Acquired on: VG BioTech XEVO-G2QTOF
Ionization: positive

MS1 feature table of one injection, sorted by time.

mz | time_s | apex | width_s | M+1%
646.234 | 153 | 5.6e2 | 1 | -
138.091 | 153 | 5.4e2 | 3 | -
335.118 | 153 | 5.4e2 | 2 | -
381.112 | 153 | 5.2e2 | 2 | -
328.153 | 153 | 7.1e2 | 2 | 38
257.137 | 153 | 5.7e2 | 3 | -
440.669 | 153 | 4.6e2 | 2 | -
616.211 | 154 | 1.5e3 | 2 | -
497.243 | 154 | 6.3e2 | 2 | -
195.065 | 154 | 5.8e2 | 3 | -
249.096 | 154 | 4.5e2 | 1 | -
630.240 | 154 | 9.5e2 | 2 | -
549.220 | 154 | 4.7e2 | 1 | -
434.676 | 154 | 7.0e2 | 2 | -
380.111 | 154 | 6.8e2 | 2 | -
281.100 | 154 | 6.5e2 | 3 | -
297.146 | 154 | 6.4e2 | 1 | -
122.096 | 154 | 5.2e2 | 2 | -
664.246 | 154 | 4.8e2 | 2 | -
616.712 | 154 | 8.3e2 | 4 | -
440.163 | 154 | 5.2e2 | 1 | -
372.480 | 154 | 4.4e2 | 3 | -
221.087 | 154 | 5.6e2 | 3 | -
232.095 | 154 | 4.8e2 | 3 | -
335.110 | 154 | 1.3e3 | 2 | -
634.240 | 154 | 1.1e3 | 2 | -
441.175 | 154 | 9.8e2 | 6 | 46
297.144 | 154 | 7.3e2 | 2 | -
257.139 | 154 | 4.6e2 | 1 | -
663.233 | 155 | 1.1e3 | 3 | 44
456.182 | 155 | 7.3e2 | 5 | -
440.174 | 155 | 5.9e2 | 2 | -
600.193 | 155 | 5.2e2 | 1 | -
241.110 | 155 | 8.2e2 | 2 | -
635.237 | 155 | 1.2e3 | 1 | -
265.136 | 155 | 5.2e2 | 4 | -
372.148 | 155 | 7.6e2 | 1 | -
435.171 | 155 | 6.1e2 | 1 | 58
631.218 | 155 | 1.0e3 | 1 | -
449.171 | 155 | 5.6e2 | 3 | 50
663.256 | 155 | 5.2e2 | 2 | -
616.207 | 155 | 1.3e3 | 6 | -
424.667 | 155 | 4.8e2 | 2 | -
234.111 | 155 | 8.0e2 | 3 | -
308.199 | 155 | 4.5e2 | 3 | -
954.307 | 155 | 4.5e2 | 1 | -
601.705 | 155 | 9.7e2 | 1 | -
497.241 | 155 | 8.5e2 | 1 | -
557.216 | 156 | 5.0e2 | 5 | 66
368.681 | 156 | 6.8e2 | 4 | -
456.177 | 156 | 6.3e2 | 1 | -
232.098 | 156 | 4.4e2 | 1 | -
411.164 | 156 | 5.6e2 | 1 | -
500.268 | 156 | 6.6e2 | 1 | 31
335.115 | 156 | 5.2e2 | 0 | -
426.170 | 156 | 1.4e3 | 1 | -
371.815 | 156 | 1.4e3 | 7 | 65
385.175 | 156 | 1.3e3 | 3 | -
425.658 | 156 | 1.0e3 | 2 | -
233.605 | 156 | 8.1e2 | 4 | -
253.142 | 156 | 4.9e2 | 1 | -
661.222 | 156 | 9.0e2 | 3 | -
241.111 | 156 | 6.5e2 | 2 | -
368.151 | 156 | 5.1e2 | 4 | 34
441.675 | 156 | 4.9e2 | 2 | -
206.081 | 156 | 8.0e2 | 3 | 38
366.479 | 156 | 5.6e2 | 1 | -
194.051 | 156 | 4.9e2 | 2 | -
411.156 | 156 | 5.4e2 | 2 | -
247.108 | 158 | 1.3e3 | 3 | -
440.166 | 158 | 8.8e2 | 2 | -
313.136 | 158 | 5.1e2 | 2 | -
441.171 | 158 | 1.3e3 | 3 | -
435.175 | 158 | 1.1e3 | 6 | 24
422.191 | 158 | 8.4e2 | 3 | -
374.681 | 158 | 6.0e2 | 3 | -
424.662 | 158 | 4.8e2 | 2 | -
617.718 | 158 | 4.8e2 | 4 | -
411.153 | 158 | 4.7e2 | 1 | -
634.219 | 158 | 4.5e2 | 3 | -
616.706 | 158 | 5.5e2 | 4 | -
618.236 | 158 | 4.9e2 | 1 | -
424.153 | 158 | 4.5e2 | 2 | -
500.236 | 159 | 4.6e2 | 1 | -
350.166 | 159 | 4.5e2 | 2 | -
206.083 | 159 | 5.8e2 | 1 | -
441.674 | 159 | 5.2e2 | 1 | -
298.095 | 159 | 1.0e3 | 1 | -
618.221 | 159 | 5.4e2 | 1 | -
617.206 | 159 | 5.9e2 | 1 | -
631.218 | 159 | 7.8e2 | 1 | -
137.060 | 159 | 7.4e2 | 2 | -
449.169 | 159 | 6.3e2 | 1 | -
424.677 | 159 | 4.6e2 | 4 | -
433.164 | 159 | 4.4e2 | 1 | -
631.202 | 159 | 5.7e2 | 2 | -
609.203 | 159 | 5.0e2 | 4 | -
954.284 | 159 | 5.1e2 | 2 | -
441.177 | 159 | 9.9e2 | 3 | -
298.091 | 159 | 6.2e2 | 1 | -
426.672 | 159 | 5.4e2 | 12 | -
600.201 | 160 | 5.3e2 | 1 | -
661.234 | 160 | 5.1e2 | 1 | -
822.300 | 160 | 4.8e2 | 1 | -
709.202 | 160 | 1.1e3 | 2 | -
484.182 | 160 | 5.9e2 | 2 | -
601.706 | 160 | 9.6e2 | 6 | 45
663.246 | 160 | 8.5e2 | 1 | -
115.086 | 160 | 6.5e2 | 3 | -
529.299 | 160 | 5.8e2 | 1 | -
470.163 | 160 | 5.0e2 | 2 | -
635.233 | 160 | 4.8e2 | 1 | -
953.298 | 160 | 8.1e2 | 1 | -
710.193 | 160 | 4.5e2 | 2 | -
631.210 | 161 | 7.1e2 | 1 | -
499.252 | 161 | 1.1e3 | 1 | -
605.227 | 161 | 8.9e2 | 2 | -
424.153 | 161 | 4.4e2 | 1 | -
709.203 | 161 | 9.6e2 | 2 | -
442.182 | 161 | 5.6e2 | 2 | -
500.239 | 161 | 4.9e2 | 1 | -
249.622 | 161 | 4.5e2 | 1 | -
296.137 | 161 | 5.2e2 | 1 | -
141.958 | 161 | 4.8e2 | 3 | -
264.124 | 161 | 8.9e2 | 1 | -
295.131 | 161 | 6.9e2 | 1 | -
545.306 | 161 | 5.1e2 | 2 | -
955.280 | 161 | 4.4e2 | 2 | -
602.718 | 161 | 4.4e2 | 1 | -
634.231 | 161 | 8.7e2 | 3 | -
617.215 | 161 | 7.5e2 | 1 | -
289.112 | 162 | 1.2e3 | 5 | -
295.127 | 162 | 7.7e2 | 2 | -
605.224 | 162 | 7.9e2 | 3 | -
262.109 | 162 | 6.3e2 | 1 | -
500.250 | 162 | 5.9e2 | 1 | -
545.295 | 162 | 6.1e2 | 2 | 38
601.714 | 162 | 5.8e2 | 1 | -
610.209 | 162 | 4.8e2 | 2 | -
247.107 | 162 | 1.3e3 | 3 | -
297.143 | 162 | 6.5e2 | 2 | -
561.293 | 162 | 6.1e2 | 2 | -
403.148 | 162 | 5.9e2 | 1 | -
545.288 | 162 | 5.8e2 | 1 | -
403.169 | 162 | 5.5e2 | 1 | -
247.109 | 162 | 1.3e3 | 1 | -
264.126 | 162 | 1.2e3 | 1 | -
313.139 | 162 | 8.9e2 | 3 | -
288.121 | 162 | 5.6e2 | 2 | -
632.219 | 162 | 4.7e2 | 1 | -
110.019 | 162 | 4.7e2 | 4 | -
631.211 | 162 | 6.6e2 | 2 | -
262.109 | 162 | 6.9e2 | 2 | -
237.150 | 162 | 5.3e2 | 2 | -
953.281 | 163 | 1.4e3 | 6 | -
499.252 | 163 | 8.0e2 | 2 | 30
435.174 | 163 | 5.7e2 | 4 | -
249.627 | 163 | 5.6e2 | 1 | -
296.137 | 163 | 4.5e2 | 1 | -
618.229 | 163 | 7.5e2 | 1 | -
240.610 | 163 | 1.1e3 | 5 | -
617.223 | 163 | 9.3e2 | 1 | -
249.623 | 163 | 7.2e2 | 4 | -
328.128 | 163 | 4.4e2 | 1 | -
425.665 | 163 | 8.9e2 | 8 | -
385.142 | 163 | 8.0e2 | 2 | -
424.157 | 163 | 5.5e2 | 4 | -
618.222 | 163 | 5.7e2 | 2 | -
371.148 | 163 | 5.7e2 | 5 | 40
616.205 | 163 | 7.2e2 | 4 | 56
500.236 | 163 | 4.9e2 | 1 | -
609.201 | 164 | 1.1e3 | 2 | -
374.681 | 164 | 7.2e2 | 1 | -
182.569 | 164 | 6.2e2 | 1 | -
618.207 | 164 | 4.9e2 | 0 | -
617.237 | 164 | 4.9e2 | 1 | -
542.707 | 164 | 5.7e2 | 2 | -
663.236 | 164 | 1.2e3 | 1 | 39
307.170 | 164 | 9.5e2 | 0 | -
242.117 | 164 | 7.3e2 | 2 | -
215.094 | 164 | 1.0e3 | 1 | -
265.133 | 164 | 8.8e2 | 1 | 46
632.225 | 164 | 6.8e2 | 3 | -
617.213 | 164 | 7.5e2 | 1 | -
265.642 | 164 | 4.6e2 | 1 | -
307.168 | 165 | 1.1e3 | 2 | -
288.117 | 165 | 6.7e2 | 2 | -
954.290 | 165 | 4.4e2 | 1 | -
633.219 | 165 | 1.2e3 | 2 | -
376.820 | 165 | 5.4e2 | 2 | -
449.173 | 165 | 9.3e2 | 3 | 42
953.298 | 165 | 7.6e2 | 2 | -
610.202 | 165 | 5.8e2 | 2 | -
543.204 | 165 | 5.3e2 | 1 | -
215.093 | 165 | 1.1e3 | 1 | 23
560.246 | 165 | 7.0e2 | 1 | -
256.625 | 165 | 4.8e2 | 1 | -
632.215 | 165 | 9.5e2 | 3 | -
663.243 | 165 | 8.8e2 | 3 | -
456.682 | 165 | 7.9e2 | 2 | -
633.243 | 165 | 5.9e2 | 1 | -
615.203 | 165 | 4.4e2 | 2 | -
441.173 | 165 | 1.3e3 | 2 | -
543.714 | 165 | 5.4e2 | 1 | -
440.667 | 165 | 5.7e2 | 2 | -
252.140 | 165 | 8.6e2 | 2 | -
502.254 | 166 | 1.1e3 | 3 | 39
448.194 | 166 | 9.8e2 | 2 | -
542.705 | 166 | 8.4e2 | 3 | -
617.206 | 166 | 6.9e2 | 1 | -
484.200 | 166 | 6.8e2 | 0 | -
442.180 | 166 | 5.5e2 | 3 | 37
844.262 | 166 | 6.3e2 | 1 | -
448.182 | 166 | 5.6e2 | 1 | -
484.209 | 166 | 4.3e2 | 0 | -
581.232 | 166 | 6.6e2 | 1 | -
609.715 | 166 | 5.2e2 | 2 | -
543.209 | 166 | 5.1e2 | 3 | -
427.155 | 166 | 6.2e2 | 1 | -
543.713 | 166 | 6.5e2 | 1 | -
196.096 | 166 | 5.4e2 | 2 | -
332.156 | 166 | 4.6e2 | 1 | -
438.139 | 166 | 7.8e2 | 3 | -
616.212 | 166 | 6.6e2 | 1 | -
294.168 | 166 | 6.0e2 | 1 | -
213.074 | 166 | 5.6e2 | 3 | -
440.165 | 166 | 1.4e3 | 3 | -
631.231 | 166 | 6.1e2 | 2 | -
424.153 | 166 | 5.3e2 | 1 | -
371.815 | 166 | 5.2e2 | 6 | -
591.213 | 166 | 4.4e2 | 1 | -
844.273 | 167 | 9.0e2 | 1 | 42
440.661 | 167 | 5.5e2 | 2 | -
497.237 | 167 | 4.5e2 | 1 | -
440.675 | 167 | 8.0e2 | 1 | -
405.153 | 167 | 6.2e2 | 1 | -
441.679 | 167 | 5.9e2 | 6 | -
618.209 | 167 | 5.5e2 | 2 | -
635.246 | 167 | 4.9e2 | 1 | -
536.224 | 167 | 4.6e2 | 1 | -
266.160 | 167 | 7.8e2 | 1 | -
484.181 | 167 | 6.5e2 | 1 | -
610.208 | 167 | 6.3e2 | 3 | -
426.174 | 167 | 8.0e2 | 1 | -
385.145 | 167 | 5.5e2 | 2 | 32
536.246 | 167 | 4.6e2 | 1 | -
328.125 | 167 | 7.8e2 | 1 | -
536.234 | 167 | 6.6e2 | 2 | -
282.148 | 167 | 6.5e2 | 1 | -
456.689 | 167 | 4.5e2 | 1 | -
249.626 | 167 | 6.9e2 | 1 | -
297.148 | 167 | 5.8e2 | 1 | -
332.159 | 167 | 5.4e2 | 1 | 34
502.245 | 167 | 5.1e2 | 1 | -
476.219 | 167 | 4.7e2 | 1 | -
618.223 | 167 | 4.6e2 | 1 | -
424.666 | 167 | 6.7e2 | 4 | -
132.080 | 167 | 8.0e2 | 1 | -
376.486 | 167 | 7.5e2 | 5 | -
294.162 | 167 | 7.3e2 | 2 | -
252.143 | 167 | 7.2e2 | 1 | -
844.260 | 167 | 5.9e2 | 0 | -
440.169 | 167 | 1.4e3 | 3 | -
602.196 | 168 | 8.5e2 | 1 | -
434.670 | 168 | 8.0e2 | 2 | -
159.091 | 168 | 1.2e3 | 3 | -
426.177 | 168 | 7.4e2 | 1 | -
331.175 | 168 | 6.1e2 | 2 | -
476.211 | 168 | 5.9e2 | 3 | -
190.076 | 168 | 8.6e2 | 3 | -
405.154 | 168 | 6.6e2 | 1 | -
257.135 | 168 | 6.1e2 | 2 | -
427.153 | 168 | 5.3e2 | 1 | -
497.241 | 168 | 5.7e2 | 2 | -
121.064 | 168 | 7.3e2 | 4 | -
635.239 | 168 | 4.8e2 | 4 | -
468.212 | 168 | 9.0e2 | 2 | -
634.237 | 168 | 5.1e2 | 1 | -
441.674 | 168 | 4.5e2 | 1 | -
633.225 | 168 | 1.0e3 | 1 | -
844.260 | 168 | 4.9e2 | 1 | -
440.670 | 169 | 7.6e2 | 2 | -
632.220 | 169 | 9.4e2 | 3 | -
541.195 | 169 | 6.3e2 | 1 | -
441.165 | 169 | 7.1e2 | 1 | -
399.101 | 169 | 6.0e2 | 1 | -
618.211 | 169 | 5.3e2 | 1 | -
434.164 | 169 | 1.0e3 | 1 | -
309.143 | 169 | 8.5e2 | 2 | -
249.625 | 169 | 6.1e2 | 2 | -
616.220 | 169 | 5.3e2 | 2 | -
616.709 | 169 | 4.6e2 | 5 | -
602.221 | 169 | 6.5e2 | 1 | -
424.672 | 169 | 6.4e2 | 1 | -
182.089 | 169 | 6.4e2 | 2 | -
542.698 | 169 | 5.0e2 | 2 | -
411.166 | 169 | 4.5e2 | 1 | -
426.168 | 169 | 1.0e3 | 5 | -
223.061 | 169 | 8.0e2 | 2 | -
490.183 | 169 | 5.7e2 | 1 | -
310.148 | 169 | 5.3e2 | 1 | -
609.703 | 170 | 1.3e3 | 6 | 46
309.147 | 170 | 9.4e2 | 2 | -
257.138 | 170 | 9.8e2 | 2 | -
399.110 | 170 | 5.3e2 | 1 | -
581.226 | 170 | 5.2e2 | 2 | -
600.191 | 170 | 5.1e2 | 2 | -
709.191 | 170 | 5.0e2 | 1 | -
386.179 | 170 | 4.7e2 | 2 | -
541.192 | 170 | 9.5e2 | 1 | -
543.205 | 170 | 4.6e2 | 1 | -
454.644 | 170 | 5.9e2 | 3 | -
544.216 | 170 | 6.5e2 | 2 | 48
434.169 | 170 | 8.9e2 | 1 | -
206.104 | 170 | 6.6e2 | 1 | -
385.175 | 170 | 1.4e3 | 3 | -
617.716 | 170 | 6.3e2 | 0 | -
601.703 | 170 | 9.4e2 | 5 | -
411.154 | 170 | 7.6e2 | 2 | -
368.147 | 170 | 7.5e2 | 3 | -
468.203 | 170 | 5.5e2 | 3 | -
386.168 | 170 | 4.7e2 | 2 | -
618.230 | 170 | 1.5e3 | 1 | -
233.605 | 170 | 9.4e2 | 2 | -
541.199 | 170 | 6.8e2 | 1 | -
234.111 | 170 | 6.2e2 | 2 | -
179.033 | 170 | 5.2e2 | 1 | -
206.081 | 171 | 9.3e2 | 3 | 27
252.142 | 171 | 8.0e2 | 3 | -
542.708 | 171 | 4.4e2 | 2 | -
604.223 | 171 | 1.2e3 | 3 | 38
461.195 | 171 | 9.7e2 | 1 | -
297.077 | 171 | 7.1e2 | 4 | -
616.210 | 171 | 5.9e2 | 2 | -
380.183 | 171 | 4.7e2 | 1 | -
427.154 | 171 | 9.9e2 | 2 | -
541.189 | 171 | 5.0e2 | 1 | -
601.710 | 171 | 7.7e2 | 1 | 48
709.199 | 171 | 7.1e2 | 1 | -
457.183 | 171 | 4.4e2 | 1 | -
438.137 | 171 | 4.4e2 | 1 | -
610.201 | 171 | 6.4e2 | 1 | -
691.187 | 171 | 5.1e2 | 1 | -
544.235 | 171 | 5.0e2 | 0 | -
280.147 | 171 | 4.5e2 | 1 | -
440.158 | 171 | 7.4e2 | 1 | -
544.213 | 171 | 5.2e2 | 2 | -
453.639 | 171 | 5.0e2 | 2 | -
631.207 | 172 | 5.7e2 | 1 | -
411.158 | 172 | 5.5e2 | 2 | 45
610.208 | 172 | 6.1e2 | 3 | -
439.159 | 172 | 4.6e2 | 2 | -
233.606 | 172 | 5.1e2 | 1 | -
424.150 | 172 | 5.0e2 | 3 | -
441.675 | 172 | 4.5e2 | 3 | 48
529.303 | 172 | 9.7e2 | 1 | 30
500.259 | 172 | 7.7e2 | 1 | -
663.337 | 173 | 6.0e2 | 2 | -
434.161 | 173 | 4.5e2 | 1 | -
618.214 | 173 | 5.5e2 | 3 | -
426.175 | 173 | 4.8e2 | 1 | -
424.668 | 173 | 8.3e2 | 3 | -
197.575 | 173 | 4.8e2 | 4 | -
385.174 | 173 | 6.9e2 | 1 | -
631.217 | 173 | 6.7e2 | 0 | -
303.133 | 173 | 5.2e2 | 2 | -
602.221 | 173 | 6.6e2 | 1 | -
456.682 | 173 | 1.3e3 | 4 | 40
453.633 | 174 | 5.2e2 | 2 | -
601.701 | 174 | 6.9e2 | 1 | -
163.040 | 174 | 7.1e2 | 1 | -
281.149 | 174 | 6.1e2 | 2 | -
709.198 | 174 | 6.9e2 | 2 | -
544.223 | 174 | 4.7e2 | 1 | -
115.086 | 174 | 4.4e2 | 1 | -
146.060 | 174 | 7.6e2 | 2 | -
457.187 | 174 | 5.3e2 | 3 | 31
426.158 | 174 | 5.0e2 | 1 | -
454.645 | 174 | 5.1e2 | 1 | -
453.641 | 175 | 5.9e2 | 3 | 51
600.195 | 175 | 5.7e2 | 2 | -
500.251 | 175 | 7.6e2 | 3 | -
616.207 | 175 | 5.2e2 | 4 | -
252.140 | 175 | 5.6e2 | 2 | -
647.246 | 175 | 5.2e2 | 3 | -
468.192 | 175 | 4.5e2 | 1 | -
374.678 | 175 | 4.4e2 | 1 | -
603.229 | 175 | 7.5e2 | 1 | -
146.056 | 175 | 5.1e2 | 1 | -
371.814 | 175 | 4.7e2 | 2 | -
462.197 | 175 | 4.9e2 | 1 | -
544.717 | 175 | 6.3e2 | 3 | -
514.188 | 175 | 5.1e2 | 1 | -
465.105 | 175 | 4.8e2 | 0 | -
456.684 | 175 | 7.9e2 | 2 | -
633.223 | 175 | 6.9e2 | 2 | -
610.216 | 175 | 5.3e2 | 1 | -
358.664 | 175 | 4.5e2 | 1 | -
307.176 | 175 | 7.1e2 | 3 | -
346.112 | 175 | 4.5e2 | 1 | -
